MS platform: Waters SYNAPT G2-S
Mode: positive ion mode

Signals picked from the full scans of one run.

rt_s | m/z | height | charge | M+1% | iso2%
694 | 459.178 | 1.8e3 | 1 | 21 | 13
694 | 341.266 | 1.3e3 | - | - | -
694 | 329.251 | 5.7e2 | - | - | -
694 | 319.284 | 1.4e3 | - | - | -
694 | 443.205 | 9.6e2 | 1 | 34 | -
694 | 421.223 | 7.3e2 | - | - | -
694 | 151.097 | 7.6e2 | - | - | -
695 | 339.157 | 6.2e2 | - | - | -
695 | 1020.371 | 8.8e2 | - | - | -
696 | 479.275 | 1.1e3 | - | - | -
697 | 354.283 | 5.9e2 | - | - | -
699 | 443.205 | 5.6e2 | - | - | -
699 | 301.284 | 5.1e2 | - | - | -
700 | 304.300 | 1.5e3 | - | - | -
700 | 479.277 | 5.4e2 | 1 | 39 | -
701 | 364.313 | 1.1e3 | 1 | 13 | -
703 | 363.311 | 3.1e3 | - | - | -
703 | 503.204 | 1.2e3 | - | - | -
703 | 487.231 | 8.2e2 | - | - | -
703 | 407.340 | 6.4e2 | - | - | -
704 | 354.286 | 6.8e2 | - | - | -
704 | 385.293 | 1.9e3 | 1 | 27 | -
704 | 523.302 | 1.8e3 | - | - | -
704 | 407.336 | 1.6e3 | - | - | -
705 | 547.231 | 1.0e3 | 1 | 28 | -
705 | 531.257 | 1.1e3 | 1 | 16 | -
705 | 364.316 | 6.6e2 | - | - | -
706 | 430.322 | 5.8e2 | - | - | -
706 | 421.339 | 1.4e3 | 1 | 27 | -
706 | 437.315 | 6.5e2 | - | - | -
707 | 567.328 | 1.3e3 | - | - | -
707 | 407.337 | 2.7e3 | 1 | 27 | 7
707 | 399.358 | 6.1e2 | - | - | -
707 | 425.368 | 8.7e2 | - | - | -
707 | 296.295 | 7.8e2 | - | - | -
708 | 424.363 | 1.6e3 | - | - | -
708 | 429.319 | 2.0e3 | - | - | -
708 | 473.349 | 9.1e2 | - | - | -
708 | 280.097 | 8.7e2 | - | - | -
708 | 1020.366 | 5.5e2 | 1 | 38 | -
708 | 297.241 | 5.1e2 | - | - | -
709 | 575.283 | 1.7e3 | - | - | -
709 | 451.362 | 1.1e3 | 1 | 36 | -
709 | 437.311 | 5.5e2 | - | - | -
709 | 510.688 | 6.6e2 | 2 | 57 | -
710 | 301.285 | 6.0e2 | - | - | -
710 | 474.347 | 5.8e2 | - | - | -
710 | 473.344 | 1.5e3 | 1 | 22 | -
710 | 591.256 | 8.9e2 | - | - | -
710 | 469.394 | 8.3e2 | - | - | -
711 | 385.179 | 5.3e2 | - | - | -
711 | 365.278 | 8.8e2 | - | - | -
711 | 468.389 | 2.3e3 | - | - | -
711 | 459.183 | 5.3e2 | 1 | 30 | -
711 | 645.333 | 5.2e2 | - | - | -
711 | 296.296 | 6.2e2 | - | - | -
712 | 611.354 | 8.4e2 | - | - | -
713 | 619.309 | 1.1e3 | 1 | 39 | -
713 | 385.177 | 5.6e2 | - | - | -
713 | 936.566 | 9.5e2 | 1 | 44 | -
713 | 517.371 | 9.2e2 | - | - | -
713 | 635.284 | 5.4e2 | 1 | 37 | -
714 | 512.415 | 2.0e3 | 1 | 35 | 8
714 | 556.442 | 1.9e3 | - | - | -
714 | 561.397 | 7.5e2 | - | - | -
716 | 663.338 | 6.0e2 | - | - | -
716 | 429.319 | 1.1e3 | - | - | -
716 | 892.531 | 9.5e2 | - | - | -
716 | 469.391 | 5.0e2 | - | - | -
717 | 365.136 | 1.1e3 | - | - | -
717 | 848.515 | 1.6e3 | 1 | 53 | -
717 | 892.541 | 1.4e3 | 1 | 56 | -
717 | 268.264 | 6.6e2 | - | - | -
717 | 329.317 | 5.5e2 | - | - | -
717 | 479.276 | 5.2e2 | - | - | -
718 | 341.267 | 6.4e2 | 1 | 28 | -
718 | 805.499 | 6.2e2 | - | - | -
718 | 804.486 | 1.3e3 | - | - | -
718 | 513.421 | 6.7e2 | - | - | -
718 | 325.212 | 5.6e2 | - | - | -
718 | 301.285 | 5.6e2 | - | - | -
719 | 421.224 | 5.8e2 | - | - | -
719 | 600.468 | 9.9e2 | - | - | -
719 | 621.337 | 5.2e2 | - | - | -
719 | 381.250 | 5.2e2 | - | - | -
719 | 644.494 | 6.3e2 | 1 | 64 | -
720 | 804.495 | 9.1e2 | 1 | 72 | -
720 | 517.371 | 7.2e2 | - | - | -
720 | 383.331 | 5.1e2 | - | - | -
720 | 567.331 | 5.9e2 | - | - | -
720 | 557.447 | 5.3e2 | - | - | -
721 | 421.232 | 1.3e3 | - | - | -
721 | 365.278 | 8.8e2 | - | - | -
721 | 517.694 | 1.2e3 | - | - | -
721 | 621.329 | 7.0e2 | - | - | -
721 | 301.285 | 5.7e2 | - | - | -
721 | 399.251 | 4.0e3 | - | - | -
722 | 1034.378 | 6.1e2 | - | - | -
722 | 599.502 | 5.9e2 | - | - | -
723 | 760.463 | 5.6e2 | 1 | 43 | -
723 | 457.306 | 6.2e2 | 1 | 49 | -
723 | 523.303 | 8.4e2 | 1 | 26 | -
724 | 299.162 | 8.9e2 | - | - | -
724 | 473.351 | 5.8e2 | - | - | -
724 | 619.317 | 5.7e2 | - | - | -
724 | 1034.380 | 7.1e2 | 1 | 44 | -
724 | 335.125 | 2.5e3 | 1 | 21 | -
724 | 400.254 | 9.4e2 | - | - | -
724 | 1034.386 | 7.5e2 | - | - | -
724 | 518.199 | 6.0e2 | - | - | -
725 | 503.204 | 6.9e2 | - | - | -
725 | 627.324 | 5.3e2 | - | - | -
725 | 385.179 | 9.3e2 | - | - | -
725 | 849.520 | 5.9e2 | - | - | -
726 | 517.695 | 1.1e3 | - | - | -
727 | 517.695 | 9.3e2 | - | - | -
727 | 503.207 | 5.3e2 | - | - | -
728 | 304.300 | 1.3e3 | 1 | 18 | -
728 | 518.196 | 5.2e2 | - | - | -
732 | 607.565 | 7.6e2 | - | - | -
732 | 517.698 | 6.2e2 | - | - | -
732 | 473.344 | 6.6e2 | - | - | -
733 | 272.259 | 8.0e2 | - | - | -
733 | 258.280 | 5.5e2 | - | - | -
734 | 893.546 | 5.3e2 | - | - | -
734 | 936.569 | 5.3e2 | - | - | -
734 | 413.290 | 6.4e2 | - | - | -
735 | 383.331 | 5.5e2 | - | - | -
735 | 473.346 | 5.7e2 | - | - | -
735 | 556.442 | 8.2e2 | - | - | -
735 | 341.307 | 5.1e2 | - | - | -
736 | 304.300 | 1.1e3 | - | - | -
736 | 599.503 | 7.2e2 | - | - | -
737 | 149.024 | 1.2e3 | - | - | -
737 | 632.634 | 7.4e2 | - | - | -
737 | 892.546 | 5.7e2 | - | - | -
737 | 929.733 | 5.6e2 | 1 | 47 | -
739 | 517.695 | 7.6e2 | - | - | -
739 | 421.341 | 5.8e2 | - | - | -
741 | 804.487 | 5.9e2 | - | - | -
741 | 518.193 | 5.6e2 | - | - | -
745 | 621.333 | 5.2e2 | - | - | -
745 | 299.161 | 8.6e2 | - | - | -
745 | 333.334 | 6.6e2 | - | - | -
745 | 600.472 | 5.2e2 | - | - | -
745 | 363.312 | 5.1e2 | - | - | -
745 | 365.274 | 5.1e2 | - | - | -
745 | 925.694 | 5.3e2 | - | - | -
746 | 240.234 | 8.5e2 | - | - | -
746 | 467.371 | 5.2e2 | - | - | -
747 | 607.564 | 8.9e2 | - | - | -
747 | 365.277 | 6.4e2 | - | - | -
747 | 929.728 | 5.6e2 | - | - | -
748 | 283.263 | 5.6e2 | - | - | -
749 | 766.532 | 5.6e2 | 1 | 39 | -
751 | 161.060 | 1.1e3 | - | - | -
751 | 722.503 | 5.8e2 | - | - | -
751 | 522.597 | 5.3e2 | - | - | -
752 | 810.560 | 5.9e2 | - | - | -
754 | 597.333 | 7.9e2 | - | - | -
755 | 599.502 | 9.4e2 | - | - | -
755 | 151.097 | 5.6e2 | - | - | -
755 | 615.496 | 5.2e2 | - | - | -
756 | 911.721 | 6.8e2 | - | - | -
756 | 268.264 | 6.4e2 | - | - | -
756 | 929.740 | 6.0e2 | - | - | -
756 | 332.332 | 5.8e3 | 1 | 26 | -
756 | 347.316 | 9.1e2 | 1 | 34 | -
757 | 590.425 | 8.9e2 | - | - | -
757 | 347.313 | 8.5e2 | - | - | -
757 | 487.208 | 6.1e2 | - | - | -
757 | 365.272 | 5.1e2 | - | - | -
758 | 911.730 | 7.3e2 | - | - | -
758 | 600.503 | 5.6e2 | - | - | -
758 | 427.306 | 5.3e2 | - | - | -
758 | 133.065 | 5.1e2 | - | - | -
759 | 546.399 | 7.5e2 | - | - | -
760 | 599.506 | 1.2e3 | - | - | -
760 | 607.566 | 6.9e2 | - | - | -
760 | 590.429 | 5.7e2 | - | - | -
761 | 272.256 | 5.2e2 | - | - | -
761 | 912.725 | 5.1e2 | - | - | -
761 | 590.428 | 6.9e2 | - | - | -
761 | 929.743 | 5.5e2 | - | - | -
762 | 402.358 | 1.2e3 | - | - | -
763 | 413.324 | 6.3e2 | - | - | -
763 | 722.506 | 5.0e2 | - | - | -
764 | 413.288 | 5.6e2 | - | - | -
764 | 391.342 | 1.4e3 | - | - | -
764 | 283.263 | 6.8e2 | - | - | -
764 | 930.747 | 5.7e2 | - | - | -
764 | 885.719 | 5.2e2 | - | - | -
764 | 599.502 | 1.1e3 | - | - | -
764 | 551.503 | 5.2e2 | - | - | -
764 | 124.087 | 5.1e2 | - | - | -
765 | 413.328 | 5.6e2 | - | - | -
765 | 941.700 | 5.5e2 | 1 | 52 | -
765 | 925.697 | 5.1e2 | - | - | -
765 | 579.323 | 6.0e2 | 1 | 36 | -
765 | 347.318 | 5.8e2 | - | - | -
765 | 943.720 | 5.1e2 | - | - | -
765 | 663.457 | 5.4e2 | - | - | -
766 | 600.512 | 5.2e2 | 1 | 60 | -
766 | 427.305 | 5.1e2 | - | - | -
767 | 911.730 | 9.1e2 | - | - | -
767 | 927.720 | 7.7e2 | - | - | -
767 | 632.634 | 7.6e2 | - | - | -
768 | 457.350 | 5.5e2 | - | - | -
768 | 435.368 | 1.1e3 | - | - | -
769 | 473.399 | 6.4e2 | - | - | -
769 | 546.396 | 5.6e2 | - | - | -
769 | 400.379 | 5.3e2 | - | - | -
769 | 615.496 | 5.5e2 | - | - | -
769 | 599.499 | 9.0e2 | - | - | -
769 | 766.657 | 7.6e2 | - | - | -
770 | 912.731 | 5.7e2 | - | - | -
770 | 663.457 | 6.2e2 | - | - | -
771 | 496.418 | 6.1e2 | - | - | -
771 | 452.396 | 5.5e2 | - | - | -
771 | 284.332 | 1.9e4 | 1 | 21 | -
771 | 391.342 | 9.8e2 | - | - | -
771 | 929.733 | 6.6e2 | 1 | 49 | -
772 | 608.569 | 6.0e2 | - | - | -
772 | 556.441 | 5.1e2 | - | - | -
773 | 929.743 | 5.5e2 | - | - | -
775 | 496.421 | 6.2e2 | - | - | -
775 | 347.316 | 5.5e2 | - | - | -
775 | 911.720 | 9.3e2 | - | - | -
776 | 540.446 | 8.1e2 | - | - | -
776 | 329.250 | 6.2e2 | - | - | -
776 | 365.276 | 5.5e2 | - | - | -
776 | 771.611 | 5.3e2 | - | - | -
776 | 927.705 | 5.5e2 | - | - | -
777 | 333.335 | 1.3e3 | - | - | -
777 | 604.604 | 5.2e2 | - | - | -
777 | 372.347 | 6.3e2 | - | - | -
778 | 441.320 | 5.2e2 | - | - | -
779 | 663.451 | 6.7e2 | - | - | -
779 | 688.518 | 5.8e2 | 1 | 61 | -
779 | 766.653 | 7.8e2 | - | - | -
779 | 912.736 | 6.1e2 | - | - | -
780 | 584.474 | 5.9e2 | - | - | -
780 | 794.686 | 5.3e2 | - | - | -
780 | 467.373 | 6.7e2 | - | - | -
780 | 615.494 | 6.3e2 | - | - | -
781 | 909.714 | 8.9e2 | - | - | -
781 | 663.458 | 6.3e2 | - | - | -
781 | 937.754 | 5.2e2 | - | - | -
781 | 502.374 | 6.2e2 | - | - | -
781 | 644.492 | 5.9e2 | - | - | -
781 | 644.497 | 6.0e2 | - | - | -
782 | 927.700 | 5.3e2 | - | - | -
782 | 883.697 | 5.1e2 | - | - | -
782 | 925.702 | 7.5e2 | - | - | -
785 | 929.726 | 5.2e2 | - | - | -
785 | 403.321 | 8.5e2 | - | - | -
785 | 929.706 | 5.9e2 | - | - | -
785 | 98.976 | 8.6e2 | - | - | -
786 | 911.731 | 9.8e2 | - | - | -
786 | 600.468 | 8.5e2 | - | - | -
786 | 413.266 | 5.9e2 | - | - | -
786 | 618.616 | 6.8e2 | - | - | -
786 | 909.722 | 7.4e2 | - | - | -
786 | 927.713 | 7.2e2 | - | - | -
786 | 604.603 | 5.9e2 | - | - | -
786 | 611.349 | 1.3e3 | 1 | 30 | 22
786 | 556.441 | 9.1e2 | - | - | -
786 | 956.735 | 6.6e2 | - | - | -
786 | 794.684 | 6.2e2 | - | - | -
787 | 910.727 | 6.0e2 | - | - | -
787 | 615.499 | 5.9e2 | - | - | -
787 | 575.495 | 5.9e2 | - | - | -
787 | 361.331 | 5.3e2 | - | - | -
787 | 280.095 | 6.4e2 | - | - | -
787 | 883.702 | 5.1e2 | - | - | -
789 | 240.232 | 1.1e3 | - | - | -
790 | 441.297 | 5.4e2 | - | - | -
790 | 251.047 | 1.2e3 | - | - | -
790 | 512.416 | 1.1e3 | - | - | -
790 | 393.299 | 6.0e2 | - | - | -
790 | 468.388 | 1.0e3 | - | - | -
790 | 333.338 | 5.1e2 | - | - | -
791 | 402.358 | 8.2e2 | - | - | -
791 | 407.339 | 7.3e2 | - | - | -
791 | 930.743 | 5.2e2 | 1 | 47 | -
791 | 605.547 | 5.5e2 | - | - | -
792 | 601.519 | 7.0e2 | - | - | -
792 | 909.724 | 6.0e2 | - | - | -
792 | 600.506 | 9.8e2 | - | - | -
792 | 468.394 | 6.5e2 | - | - | -
792 | 407.336 | 9.5e2 | - | - | -
792 | 283.263 | 7.5e2 | - | - | -
793 | 885.708 | 7.4e2 | - | - | -
793 | 604.605 | 5.2e2 | - | - | -
793 | 556.444 | 8.0e2 | - | - | -
793 | 644.494 | 6.1e2 | 1 | 35 | -
793 | 424.363 | 5.5e2 | - | - | -
793 | 363.310 | 1.3e3 | - | - | -
793 | 341.266 | 7.9e2 | - | - | -
793 | 522.600 | 6.7e2 | - | - | -
793 | 955.717 | 5.8e2 | - | - | -
793 | 911.727 | 1.3e3 | - | - | -
793 | 512.413 | 6.7e2 | - | - | -
794 | 297.239 | 7.4e2 | - | - | -
794 | 405.356 | 5.3e2 | - | - | -
795 | 385.294 | 7.4e2 | - | - | -
795 | 883.703 | 5.5e2 | - | - | -
795 | 369.353 | 5.3e2 | - | - | -
795 | 912.741 | 5.1e2 | - | - | -
795 | 400.379 | 5.7e2 | - | - | -
795 | 930.751 | 5.4e2 | - | - | -
795 | 601.517 | 5.3e2 | - | - | -
796 | 910.716 | 7.1e2 | - | - | -
796 | 594.341 | 5.9e2 | - | - | -
796 | 611.345 | 5.1e2 | 1 | 58 | -
796 | 927.723 | 7.1e2 | - | - | -
796 | 133.065 | 5.8e2 | - | - | -
796 | 604.608 | 5.2e2 | - | - | -
797 | 927.709 | 5.9e2 | - | - | -
797 | 632.641 | 6.6e2 | 1 | 64 | -
797 | 297.242 | 7.5e2 | - | - | -
797 | 286.338 | 6.1e2 | - | - | -
798 | 413.266 | 6.0e2 | - | - | -
798 | 927.723 | 5.8e2 | 1 | 51 | -
798 | 593.338 | 1.1e3 | - | - | -
798 | 468.390 | 6.6e2 | - | - | -
799 | 615.497 | 6.8e2 | - | - | -
799 | 925.709 | 5.4e2 | - | - | -
799 | 512.416 | 9.5e2 | 1 | 27 | -
799 | 767.657 | 5.3e2 | - | - | -
799 | 468.386 | 7.6e2 | - | - | -
799 | 925.693 | 7.3e2 | 1 | 63 | -
799 | 928.713 | 6.5e2 | - | - | -
799 | 913.742 | 5.8e2 | - | - | -
800 | 885.720 | 6.3e2 | - | - | -
800 | 794.687 | 6.5e2 | - | - | -
800 | 721.508 | 5.5e2 | - | - | -
801 | 600.515 | 5.2e2 | - | - | -
801 | 301.286 | 5.4e2 | - | - | -
802 | 883.696 | 5.8e2 | 1 | 64 | -
802 | 885.711 | 6.1e2 | - | - | -
802 | 363.312 | 8.1e2 | - | - | -
802 | 384.335 | 8.0e2 | - | - | -
802 | 468.393 | 5.6e2 | - | - | -
802 | 912.733 | 9.0e2 | - | - | -
803 | 943.716 | 5.8e2 | - | - | -
804 | 512.410 | 8.2e2 | - | - | -
804 | 369.347 | 5.4e2 | - | - | -
805 | 911.736 | 8.9e2 | - | - | -
805 | 910.719 | 6.1e2 | - | - | -
805 | 600.469 | 5.7e2 | - | - | -
805 | 928.721 | 5.7e2 | - | - | -
806 | 614.481 | 6.9e2 | - | - | -
806 | 929.746 | 5.4e2 | - | - | -
806 | 909.712 | 1.1e3 | - | - | -
806 | 468.388 | 6.3e2 | 1 | 35 | -
806 | 942.722 | 5.1e2 | - | - | -
807 | 930.736 | 7.5e2 | - | - | -
807 | 493.389 | 6.5e2 | - | - | -
807 | 928.709 | 9.8e2 | - | - | -
807 | 337.272 | 5.5e2 | - | - | -
807 | 943.722 | 5.6e2 | - | - | -
808 | 913.747 | 6.2e2 | - | - | -
808 | 589.481 | 5.1e2 | - | - | -
809 | 576.507 | 5.3e2 | - | - | -
809 | 615.488 | 8.1e2 | - | - | -
809 | 927.715 | 7.6e2 | - | - | -
809 | 604.602 | 7.1e2 | - | - | -
810 | 929.736 | 9.7e2 | - | - | -
810 | 474.401 | 5.4e2 | - | - | -
810 | 883.686 | 5.4e2 | - | - | -
810 | 941.710 | 5.2e2 | - | - | -
810 | 945.715 | 5.1e2 | - | - | -
810 | 925.692 | 8.5e2 | - | - | -
810 | 633.635 | 5.5e2 | - | - | -
810 | 338.342 | 5.4e2 | - | - | -
811 | 930.747 | 5.6e2 | 1 | 58 | -
811 | 658.510 | 7.7e2 | - | - | -
811 | 468.383 | 6.0e2 | - | - | -
812 | 611.347 | 7.8e2 | 1 | 30 | -
813 | 577.514 | 9.3e2 | - | - | -
813 | 615.495 | 8.4e2 | - | - | -
813 | 925.693 | 7.5e2 | - | - | -
813 | 482.405 | 6.2e2 | - | - | -
813 | 367.336 | 5.2e2 | - | - | -
813 | 526.430 | 8.5e2 | - | - | -
813 | 930.734 | 6.0e2 | - | - | -
813 | 329.249 | 5.1e2 | - | - | -
814 | 360.362 | 3.1e3 | 1 | 33 | -
814 | 608.569 | 6.6e2 | - | - | -
814 | 929.711 | 5.2e2 | - | - | -
814 | 911.728 | 1.3e3 | - | - | -
814 | 658.501 | 6.8e2 | - | - | -
814 | 909.719 | 9.8e2 | - | - | -
814 | 600.499 | 6.5e2 | - | - | -
814 | 925.709 | 7.0e2 | - | - | -
814 | 956.733 | 6.5e2 | - | - | -
815 | 929.727 | 7.3e2 | - | - | -
815 | 746.561 | 7.4e2 | 1 | 30 | -
816 | 607.565 | 1.6e3 | - | - | -
